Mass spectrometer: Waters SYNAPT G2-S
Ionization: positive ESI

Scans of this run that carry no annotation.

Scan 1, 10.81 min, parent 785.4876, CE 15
m/z (Th)  RelativeIntensity %
184.074  14
469.303  10
570.350  9
586.753  9
599.128  8
599.368  13
639.603  13
647.616  8
664.150  11
691.924  9
704.950  8
712.945  10
717.443  8
737.468  10
750.001  9
752.139  10
753.138  8
753.682  9
763.370  9
765.004  10
765.141  12
770.492  13
771.493  12
778.564  14
785.476  16
785.496  100

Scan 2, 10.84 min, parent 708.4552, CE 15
m/z (Th)  RelativeIntensity %
417.734  26
486.298  42
505.960  35
533.325  27
577.851  35
592.605  29
614.371  38
620.635  29
621.371  33
622.366  31
627.897  36
635.416  33
641.406  35
672.162  28
674.228  52
682.214  44
682.407  28
689.292  30
694.401  41
694.825  27
696.215  29
698.445  58
698.639  85
699.441  100
705.640  30
706.526  38
706.726  34
708.456  42

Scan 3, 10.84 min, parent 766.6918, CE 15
m/z (Th)  RelativeIntensity %
281.185  74
428.020  100
429.294  54
453.270  70
522.867  67
536.589  59
558.581  67
561.405  62
562.700  54
584.028  82
600.961  64
648.421  57
698.329  71
700.014  60
713.782  55
716.298  59
724.262  89
726.442  74
726.469  88
727.149  89
729.626  60
733.812  67
734.194  57
741.117  59
741.630  67
745.609  59
752.974  99
753.272  54

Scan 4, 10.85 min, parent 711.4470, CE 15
m/z (Th)  RelativeIntensity %
159.143  22
283.186  21
432.749  22
454.281  24
479.120  31
497.306  29
503.813  32
508.987  25
532.669  20
549.325  32
549.819  22
551.117  21
563.341  28
564.146  30
570.361  25
572.861  26
575.114  21
597.969  27
605.382  29
612.384  21
643.294  39
665.901  21
681.696  23
687.184  26
692.185  21
700.049  20
700.410  30
711.445  100

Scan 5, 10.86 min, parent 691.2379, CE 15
m/z (Th)  RelativeIntensity %
89.059  13
282.848  17
315.180  13
378.223  16
453.288  13
466.966  20
468.273  15
528.324  12
533.992  13
550.318  17
555.848  13
556.176  26
566.360  14
585.372  15
613.364  13
627.383  21
630.880  17
631.727  13
636.741  14
637.393  25
658.921  16
660.475  14
663.810  19
669.748  20
673.431  21
677.929  16
680.930  13
691.235  100

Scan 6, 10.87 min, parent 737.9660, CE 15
m/z (Th)  RelativeIntensity %
201.138  31
381.743  30
416.245  45
471.786  32
475.789  45
530.002  38
541.818  29
551.136  41
560.846  30
584.356  34
593.368  30
597.033  29
606.373  35
615.131  29
618.388  33
639.514  30
664.931  44
666.403  54
672.081  32
680.407  29
681.764  35
718.097  39
720.834  32
722.598  34
724.205  29
724.272  30
727.493  32
737.967  100

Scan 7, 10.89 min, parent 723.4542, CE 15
m/z (Th)  RelativeIntensity %
89.061  19
441.080  13
445.272  11
530.328  12
557.015  19
579.868  13
615.877  16
618.781  12
628.383  16
665.242  20
684.257  11
700.043  14
700.808  12
700.836  20
709.251  26
711.827  18
711.863  24
712.038  17
712.055  11
714.272  26
714.772  13
716.930  15
721.029  19
721.953  14
723.455  100

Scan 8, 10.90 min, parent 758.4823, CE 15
m/z (Th)  RelativeIntensity %
86.097  19
124.998  4
125.003  4
184.073  100
185.078  6
419.816  4
483.974  4
502.139  5
604.620  5
612.057  4
704.259  4
716.287  4
725.450  7
727.231  4
729.465  4
732.649  4
741.433  5
744.279  4
746.863  4
748.141  4
748.807  6
749.964  5
755.274  5
756.795  7
756.960  5
758.480  24

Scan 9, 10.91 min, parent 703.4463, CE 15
m/z (Th)  RelativeIntensity %
89.059  17
514.615  17
534.321  20
548.087  15
577.351  15
579.092  15
591.377  15
604.381  14
606.378  15
620.404  15
632.811  15
635.414  24
641.397  22
650.651  15
663.238  17
666.740  16
668.894  15
669.149  21
671.621  15
679.813  16
685.623  23
687.425  18
689.231  15
689.277  17
692.091  26
694.146  15
697.432  25
703.437  100

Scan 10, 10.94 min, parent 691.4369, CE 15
m/z (Th)  RelativeIntensity %
89.059  14
133.084  9
417.255  11
465.734  13
471.954  9
529.693  11
533.000  18
585.955  9
603.614  15
614.876  11
625.880  10
632.388  10
644.066  11
644.078  11
648.244  11
656.589  10
666.281  26
676.817  16
677.028  15
677.439  9
679.825  9
680.030  11
683.599  11
684.114  13
684.411  9
689.817  10
691.440  100

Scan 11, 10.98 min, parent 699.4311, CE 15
m/z (Th)  RelativeIntensity %
303.888  9
352.917  9
380.234  10
532.023  11
533.588  11
570.361  15
628.272  9
629.031  20
630.004  13
638.113  12
639.890  11
648.401  10
665.405  12
670.413  11
677.253  13
677.752  14
681.416  18
686.462  28
687.109  17
688.412  11
690.707  11
690.867  13
691.705  16
691.809  14
692.158  23
692.705  15
693.947  9
699.441  100

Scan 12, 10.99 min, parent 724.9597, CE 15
m/z (Th)  RelativeIntensity %
529.344  66
541.331  44
559.666  51
598.868  47
603.880  60
614.219  68
615.731  44
620.229  66
675.080  67
680.014  49
683.185  47
686.045  54
686.787  47
687.777  48
688.432  50
690.112  88
699.268  67
699.425  56
701.851  76
705.000  59
706.680  49
706.825  53
709.053  65
709.640  61
712.061  100
712.458  68
716.111  64
720.731  45

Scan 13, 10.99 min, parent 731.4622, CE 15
m/z (Th)  RelativeIntensity %
89.058  21
378.068  37
415.239  23
432.258  19
457.652  19
531.927  20
570.592  19
574.761  22
584.108  18
604.519  24
641.404  22
641.555  20
647.400  26
670.115  27
685.033  19
687.940  21
698.442  30
704.433  23
712.273  27
714.176  20
715.707  19
719.271  39
720.645  23
722.266  29
723.453  18
724.428  19
728.496  21
731.457  100

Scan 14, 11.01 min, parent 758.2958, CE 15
m/z (Th)  RelativeIntensity %
86.096  7
125.001  10
184.073  100
185.075  5
256.148  5
379.238  4
652.635  5
687.207  8
702.100  5
719.444  4
721.629  4
725.238  3
726.125  4
729.455  4
740.864  7
741.083  4
741.459  6
741.721  5
744.466  6
747.963  5
748.134  6
748.517  5
749.613  4
749.965  5
750.110  5
756.227  4
756.668  6
758.289  10

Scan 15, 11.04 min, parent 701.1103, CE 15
m/z (Th)  RelativeIntensity %
52.007  47
417.930  62
468.086  42
485.957  100
524.710  58
540.444  50
548.831  45
587.253  42
588.968  54
600.787  43
606.846  47
636.637  43
647.128  42
653.172  43
654.395  70
655.730  57
668.410  44
670.240  68
670.740  53
680.412  64
685.642  70
692.229  52
693.564  45
695.712  52
695.768  43
696.456  53
698.136  47
698.962  63

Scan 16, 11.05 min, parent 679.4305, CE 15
m/z (Th)  RelativeIntensity %
213.110  37
387.240  30
494.909  50
505.460  42
513.673  39
542.534  61
597.900  44
604.126  54
621.011  31
626.637  33
630.389  34
637.546  50
646.900  34
653.613  30
661.124  33
662.392  31
664.814  76
666.349  32
667.419  44
667.916  45
668.004  66
668.229  36
670.076  51
671.853  100
673.422  45
673.837  53
676.528  32
676.613  32

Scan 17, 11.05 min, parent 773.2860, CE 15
m/z (Th)  RelativeIntensity %
244.013  78
322.227  52
442.528  73
509.313  64
514.321  62
607.375  53
620.044  50
664.193  98
681.421  56
723.852  67
724.151  62
740.874  56
741.287  78
741.950  62
743.136  99
749.615  60
750.267  71
756.251  53
759.069  80
761.294  68
761.474  60
761.817  68
762.171  58
764.186  74
765.798  100
771.619  77
771.684  90
773.280  70

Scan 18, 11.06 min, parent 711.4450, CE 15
m/z (Th)  RelativeIntensity %
89.060  27
326.010  14
431.259  24
445.276  18
457.484  15
521.133  16
531.934  19
553.669  16
569.114  24
577.361  16
592.563  14
603.874  18
660.912  24
683.947  15
688.606  18
689.923  16
690.271  14
697.420  13
698.139  23
698.685  14
699.258  15
699.310  35
700.653  22
701.792  60
701.929  14
702.265  15
709.854  18
711.450  100

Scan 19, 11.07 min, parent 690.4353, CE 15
m/z (Th)  RelativeIntensity %
144.078  28
315.179  23
373.217  23
403.228  26
509.663  33
516.565  25
517.583  23
533.332  28
533.834  27
550.326  23
560.344  27
563.347  38
606.960  23
617.047  28
644.602  23
648.138  25
670.258  25
672.919  31
674.218  31
677.178  31
677.940  37
680.093  100
682.404  37
682.774  28
683.551  35
684.436  31
686.149  35
690.438  35

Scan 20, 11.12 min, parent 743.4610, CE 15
m/z (Th)  RelativeIntensity %
152.951  30
473.966  30
625.733  29
630.050  26
641.074  26
643.413  31
644.970  41
656.924  30
666.646  61
667.693  59
706.099  34
709.110  35
714.315  31
715.954  28
716.701  47
719.686  32
722.855  29
724.116  50
727.408  27
729.323  29
729.974  35
730.301  28
731.863  50
732.264  28
733.442  31
734.740  37
738.698  33
743.465  100

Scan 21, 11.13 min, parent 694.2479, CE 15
m/z (Th)  RelativeIntensity %
103.074  12
352.199  11
379.063  17
393.909  12
438.267  11
475.091  13
522.128  12
605.388  18
635.651  19
659.144  13
660.526  12
665.984  15
667.595  20
678.021  12
682.259  20
682.490  14
683.020  15
683.265  13
684.585  12
684.771  12
684.843  15
684.927  18
685.404  11
687.648  13
689.533  12
691.031  14
692.726  13
694.240  100

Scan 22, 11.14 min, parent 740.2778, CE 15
m/z (Th)  RelativeIntensity %
271.152  66
501.046  54
572.859  46
586.895  49
606.616  42
625.922  56
627.468  49
635.387  44
654.165  43
656.919  83
676.924  51
697.425  57
704.050  64
709.574  59
711.268  93
711.615  69
713.594  46
715.876  71
717.615  55
719.132  77
719.861  48
726.441  51
726.478  46
728.609  53
729.260  48
729.472  100
730.138  44
732.058  98

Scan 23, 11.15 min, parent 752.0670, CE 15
m/z (Th)  RelativeIntensity %
396.921  58
438.496  45
486.303  59
493.788  45
498.119  46
545.337  54
571.344  62
648.383  46
657.953  54
660.919  66
679.931  100
681.419  58
696.929  48
707.746  91
713.204  53
717.128  46
718.652  55
720.462  56
723.640  51
727.842  46
729.296  48
741.661  77
743.457  47
744.859  53
744.967  70
748.335  53
749.801  58
750.207  46

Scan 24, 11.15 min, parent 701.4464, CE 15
m/z (Th)  RelativeIntensity %
315.954  42
366.234  47
483.306  39
519.080  42
533.332  65
556.095  56
563.331  76
566.358  51
591.884  38
598.161  73
659.398  62
659.591  49
672.407  50
676.847  61
680.147  50
680.252  56
686.125  51
688.191  62
688.821  40
689.087  71
692.086  61
692.279  53
692.603  45
692.962  39
694.235  46
696.844  39
701.436  67
701.452  100

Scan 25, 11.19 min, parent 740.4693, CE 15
m/z (Th)  RelativeIntensity %
454.280  45
464.782  65
465.446  67
508.318  47
519.315  49
554.069  71
580.189  52
599.617  45
666.388  55
669.938  48
676.437  52
693.789  50
694.938  72
696.760  55
697.662  47
707.964  48
718.435  65
728.455  58
729.767  51
729.861  52
731.129  98
731.326  100
731.451  68
731.830  75
731.984  94
733.499  55
737.333  52
737.733  46

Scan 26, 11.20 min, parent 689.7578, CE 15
m/z (Th)  RelativeIntensity %
373.215  47
460.480  59
469.302  41
473.792  66
526.323  36
544.043  37
560.348  37
574.665  42
582.688  41
585.233  60
596.032  37
599.613  43
619.413  58
621.580  53
638.736  39
650.655  38
650.895  35
665.161  35
665.425  74
672.210  55
673.624  37
677.923  58
680.421  49
682.410  47
685.432  43
686.466  63
686.932  51
689.762  100

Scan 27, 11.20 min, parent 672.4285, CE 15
m/z (Th)  RelativeIntensity %
87.987  28
243.236  41
407.253  43
478.122  100
479.545  32
480.798  27
489.296  31
501.905  35
509.654  31
539.141  38
548.337  51
555.340  47
569.856  26
592.784  27
599.515  29
606.381  33
625.049  31
627.024  33
629.375  35
632.105  41
637.123  33
641.712  49
653.077  31
659.426  51
661.088  33
662.904  43
665.553  45
672.426  56

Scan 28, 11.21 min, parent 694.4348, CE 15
m/z (Th)  RelativeIntensity %
89.060  60
392.254  35
481.086  29
493.654  28
508.308  27
547.345  30
547.734  26
549.080  27
579.449  25
592.367  36
598.042  29
631.170  29
659.409  33
660.938  25
662.389  26
664.429  29
667.772  30
671.613  44
675.404  35
679.616  28
682.046  32
683.412  30
687.427  28
688.438  72
692.854  63
694.439  100

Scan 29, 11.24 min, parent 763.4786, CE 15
m/z (Th)  RelativeIntensity %
480.983  30
612.389  29
665.094  25
694.784  28
708.196  25
709.953  25
712.946  29
734.310  31
739.387  36
739.681  49
740.242  32
740.317  26
741.463  45
743.441  28
744.198  29
744.732  33
746.870  77
746.928  33
747.683  31
750.280  31
752.683  33
753.314  36
755.178  37
755.368  29
757.065  40
759.966  30
761.158  44
763.489  100

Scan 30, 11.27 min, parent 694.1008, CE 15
m/z (Th)  RelativeIntensity %
89.058  49
245.148  41
326.947  45
492.503  37
536.332  68
538.671  35
541.317  51
547.350  45
574.098  92
599.369  37
618.571  38
632.113  41
646.395  36
653.929  35
667.081  100
672.424  46
674.412  38
678.524  60
679.804  50
680.286  37
682.256  35
682.425  55
683.413  66
684.414  43
685.034  36
686.006  37
686.725  56
694.105  65

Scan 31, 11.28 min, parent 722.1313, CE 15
m/z (Th)  RelativeIntensity %
440.278  35
537.015  43
541.844  41
555.366  38
561.595  68
567.124  55
579.010  35
602.052  45
639.732  35
664.098  36
664.742  34
682.924  44
683.252  35
683.416  33
692.590  87
694.269  38
694.596  100
696.928  47
699.800  53
700.098  35
700.112  69
703.725  48
705.097  38
705.700  46
707.446  36
707.706  37
711.835  42
715.569  47

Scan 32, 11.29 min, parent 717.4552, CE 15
m/z (Th)  RelativeIntensity %
308.183  49
316.185  22
438.763  30
483.157  29
485.299  25
527.995  35
536.736  50
550.000  28
557.923  31
568.338  21
591.374  26
603.033  30
606.031  23
606.068  22
638.404  31
644.258  24
645.753  33
645.997  26
665.406  22
679.825  28
679.933  31
686.017  22
694.929  23
703.054  31
704.932  26
707.930  44
715.919  24
717.449  100

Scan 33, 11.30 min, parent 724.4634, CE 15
m/z (Th)  RelativeIntensity %
481.306  55
516.108  54
517.114  57
549.322  60
562.345  54
565.446  58
584.861  69
592.360  82
602.403  53
612.037  45
617.375  100
654.006  70
667.814  53
681.808  63
682.628  72
684.345  85
685.438  45
695.959  49
696.582  47
696.751  74
696.958  72
697.634  88
705.019  90
706.869  83
708.639  75
709.259  52
711.455  48
712.274  49

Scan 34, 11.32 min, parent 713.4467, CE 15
m/z (Th)  RelativeIntensity %
515.650  51
575.105  74
583.363  51
597.202  49
606.056  51
644.437  41
650.906  75
664.915  94
669.929  93
671.719  52
671.876  51
687.094  57
688.233  61
691.826  67
696.935  59
698.041  45
700.443  42
701.165  69
701.224  49
702.294  86
702.584  75
702.623  47
703.440  100
703.852  74
704.288  60
704.454  66
704.770  46
707.334  64

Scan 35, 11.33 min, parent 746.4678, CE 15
m/z (Th)  RelativeIntensity %
269.156  24
453.273  24
583.363  26
610.284  34
632.649  21
636.649  27
636.990  22
637.450  27
638.255  100
670.828  23
703.770  28
706.439  23
710.446  30
716.635  23
719.134  35
722.209  31
725.941  35
726.035  34
726.455  24
730.161  22
734.442  35
736.043  39
736.616  28
738.128  29
738.166  34
738.469  22
742.203  23
746.460  49

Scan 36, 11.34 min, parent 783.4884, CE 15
m/z (Th)  RelativeIntensity %
103.071  23
177.109  25
184.073  100
469.960  26
504.295  33
509.303  23
529.580  25
591.248  74
604.553  22
605.680  25
634.917  35
665.594  27
705.431  32
717.077  28
734.970  22
742.930  23
743.261  33
743.312  52
750.854  34
752.485  23
761.841  42
766.981  23
768.987  22
771.483  30
775.125  23
776.693  32
779.891  29
783.481  40

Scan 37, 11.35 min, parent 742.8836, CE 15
m/z (Th)  RelativeIntensity %
335.065  52
346.163  53
426.268  83
429.688  59
492.514  54
529.143  56
533.658  100
559.352  58
560.337  54
655.620  48
666.933  63
672.150  47
679.751  51
694.031  58
701.454  55
703.381  54
707.150  50
713.768  48
714.656  66
724.117  63
724.466  59
730.414  47
731.316  76
732.360  53
733.466  54
733.780  47
735.582  80
740.646  52

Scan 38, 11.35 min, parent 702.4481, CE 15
m/z (Th)  RelativeIntensity %
260.155  50
304.692  60
379.234  36
409.245  36
440.943  34
490.788  41
529.084  38
580.347  60
611.379  41
611.574  63
625.148  43
639.602  36
648.187  41
648.700  40
672.661  37
672.927  59
673.798  39
675.415  65
680.288  51
684.135  42
685.213  41
686.091  35
691.175  36
691.421  100
691.646  77
692.425  93
694.677  47
702.446  42

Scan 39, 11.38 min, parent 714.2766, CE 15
m/z (Th)  RelativeIntensity %
89.058  69
96.027  50
186.816  76
341.211  81
493.298  49
504.977  56
514.682  78
518.327  56
599.389  57
606.880  85
634.115  56
650.070  71
653.410  50
663.546  77
663.734  50
675.415  60
676.377  50
685.269  61
685.842  50
700.043  57
701.771  65
701.915  61
702.636  54
702.839  58
703.642  76
703.766  100
704.265  51
711.015  71

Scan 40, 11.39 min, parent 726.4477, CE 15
m/z (Th)  RelativeIntensity %
188.220  54
315.878  65
407.914  74
474.296  41
505.319  37
551.837  39
581.607  61
596.155  39
616.006  37
653.143  47
654.601  63
654.735  90
655.698  38
663.164  51
684.759  46
686.363  43
693.143  68
694.241  45
709.642  37
709.681  56
712.230  52
712.449  54
714.435  100
714.455  41
714.837  70
715.058  72
721.966  37
726.448  87

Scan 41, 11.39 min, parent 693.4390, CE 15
m/z (Th)  RelativeIntensity %
475.936  48
508.061  43
519.301  43
534.317  56
545.562  48
547.025  56
556.331  58
558.149  93
570.582  53
571.091  49
605.364  58
618.690  54
628.727  65
637.190  75
655.206  61
655.422  85
656.809  63
657.674  46
667.558  58
668.017  49
670.418  46
680.095  53
682.249  53
682.428  59
682.578  60
688.441  41
691.654  65
693.445  100

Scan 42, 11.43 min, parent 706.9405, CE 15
m/z (Th)  RelativeIntensity %
435.271  40
472.888  59
484.300  48
493.968  43
519.313  54
539.656  44
541.305  44
545.068  41
564.671  43
572.995  62
594.984  62
603.602  50
604.685  74
606.714  55
610.160  66
650.911  100
656.919  42
657.414  54
672.871  59
685.243  57
685.837  43
694.266  48
695.416  73
695.442  41
697.440  57
700.147  56
700.621  70
701.671  45

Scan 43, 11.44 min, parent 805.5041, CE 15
m/z (Th)  RelativeIntensity %
73.029  33
323.205  64
378.756  64
483.541  37
484.975  45
549.106  36
554.857  46
582.552  41
623.499  33
635.891  33
636.041  37
700.448  34
701.425  42
707.090  91
739.794  50
747.823  33
773.291  39
773.823  48
776.266  45
777.647  56
784.801  34
785.259  33
786.824  37
790.715  77
791.066  51
794.534  48
803.990  45
805.499  100

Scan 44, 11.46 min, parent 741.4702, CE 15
m/z (Th)  RelativeIntensity %
101.097  20
159.134  34
353.430  22
459.281  42
479.547  19
515.530  22
560.078  21
649.132  22
677.565  20
689.596  22
692.085  25
696.869  27
697.568  26
705.649  22
716.597  24
722.190  24
722.787  22
724.005  20
724.052  23
724.169  30
726.458  33
729.266  22
730.591  23
730.789  23
733.067  25
735.538  25
738.739  30
741.461  100

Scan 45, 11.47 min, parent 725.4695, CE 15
m/z (Th)  RelativeIntensity %
296.145  56
388.231  70
473.088  52
535.273  68
548.352  81
579.453  47
620.888  48
624.345  56
631.653  60
635.071  45
642.253  73
656.412  76
659.398  46
682.854  61
684.922  56
700.845  100
702.440  76
703.992  48
705.065  50
707.290  44
714.427  68
715.295  62
716.029  78
716.714  81
719.201  85
719.937  56
723.469  44
723.862  47

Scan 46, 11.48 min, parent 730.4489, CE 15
m/z (Th)  RelativeIntensity %
316.938  33
345.962  37
380.234  34
445.767  55
451.024  44
453.767  34
474.278  37
475.791  42
541.823  35
576.958  39
581.843  31
603.347  36
637.565  45
688.438  34
694.238  74
695.042  31
701.183  36
702.185  31
709.152  44
709.454  38
715.520  35
717.657  100
719.120  32
719.771  40
720.108  33
722.302  53
722.450  34
723.791  60

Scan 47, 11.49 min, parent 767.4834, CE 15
m/z (Th)  RelativeIntensity %
165.099  36
339.232  34
405.925  34
417.924  38
420.002  41
439.781  35
500.481  32
532.839  43
599.874  43
603.363  51
647.394  43
662.235  54
677.945  44
697.243  43
702.096  33
704.602  39
715.643  47
733.151  74
735.063  64
735.258  97
742.620  37
743.678  48
744.127  64
744.690  37
752.975  33
757.970  58
765.628  34
767.479  100

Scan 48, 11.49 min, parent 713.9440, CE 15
m/z (Th)  RelativeIntensity %
108.021  52
384.975  43
390.410  54
423.267  41
461.177  40
466.843  61
507.824  42
519.315  56
550.771  78
585.371  42
587.953  53
588.362  55
620.388  63
631.407  48
648.199  47
649.897  49
660.569  42
664.616  65
680.426  43
682.437  59
686.933  100
690.132  52
699.948  44
703.296  61
704.955  49
706.719  59
708.551  82
713.951  75

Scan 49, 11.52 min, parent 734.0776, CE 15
m/z (Th)  RelativeIntensity %
544.584  74
553.664  57
570.105  45
575.388  49
595.642  78
655.267  46
656.208  74
669.917  48
672.074  64
682.430  76
689.082  68
690.913  43
699.245  52
700.465  51
705.460  44
709.279  50
710.229  75
710.443  59
711.440  61
717.260  41
720.665  41
721.456  66
722.289  85
723.804  57
724.114  42
724.526  57
726.660  48
727.202  100

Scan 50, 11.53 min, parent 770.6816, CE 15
m/z (Th)  RelativeIntensity %
157.203  42
388.910  39
432.262  39
485.287  49
519.326  46
540.818  44
563.346  69
577.106  39
648.595  57
672.409  43
680.016  58
689.284  58
718.763  43
734.664  66
738.605  58
738.662  56
744.275  48
744.661  56
744.872  64
747.065  64
748.081  66
750.470  52
751.310  52
756.674  48
758.876  54
764.323  100
770.680  70

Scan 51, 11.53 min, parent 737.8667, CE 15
m/z (Th)  RelativeIntensity %
315.179  31
513.539  42
530.073  41
537.524  38
553.094  49
556.738  44
592.367  94
606.131  39
618.382  36
636.719  39
683.423  32
685.820  32
688.422  58
694.969  32
696.800  31
698.944  32
704.281  33
705.646  78
715.837  47
716.956  59
719.879  36
723.453  49
727.658  57
728.460  42
734.341  41
735.048  59
735.194  39
737.861  100
